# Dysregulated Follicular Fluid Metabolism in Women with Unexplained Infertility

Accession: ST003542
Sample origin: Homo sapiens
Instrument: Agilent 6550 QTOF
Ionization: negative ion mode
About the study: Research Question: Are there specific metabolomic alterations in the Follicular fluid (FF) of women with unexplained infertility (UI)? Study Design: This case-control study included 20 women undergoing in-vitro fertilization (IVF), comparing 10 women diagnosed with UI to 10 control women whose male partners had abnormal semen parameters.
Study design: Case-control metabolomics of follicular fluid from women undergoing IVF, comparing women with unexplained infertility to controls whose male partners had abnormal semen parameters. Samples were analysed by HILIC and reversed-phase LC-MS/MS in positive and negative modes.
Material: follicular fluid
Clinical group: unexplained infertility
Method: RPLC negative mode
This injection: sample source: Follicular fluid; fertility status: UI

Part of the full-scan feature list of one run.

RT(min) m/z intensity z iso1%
22.70 140.993 3.4e2 - -
22.72 256.948 6.4e2 - -
22.72 206.819 3.8e2 - -
22.76 236.891 6.3e2 - -
22.76 220.977 4.9e2 - -
22.76 145.881 4.1e2 - -
22.76 216.915 4.1e2 - -
22.76 278.984 3.0e2 - -
22.76 222.997 3.0e2 - -
22.77 194.984 4.4e2 - -
22.77 197.000 3.7e2 - -
22.77 235.929 3.2e2 - -
22.79 230.950 1.2e3 - -
22.79 246.920 7.0e2 - -
22.79 176.912 5.8e2 - -
22.81 157.905 7.0e2 - -
22.81 252.892 4.5e2 - -
22.81 212.851 3.7e2 - -
22.81 146.982 3.6e2 - -
22.82 340.998 5.3e2 - -
22.82 176.993 3.9e2 - -
22.82 374.987 2.5e2 - -
22.84 196.939 5.6e2 - -
22.84 182.985 4.9e2 - -
22.84 238.889 4.3e2 - -
22.86 248.991 5.1e2 - -
22.87 142.989 5.6e2 - -
22.87 200.956 3.5e2 - -
22.87 193.083 2.8e2 - -
22.89 185.873 5.6e2 - -
22.89 284.993 4.2e2 - -
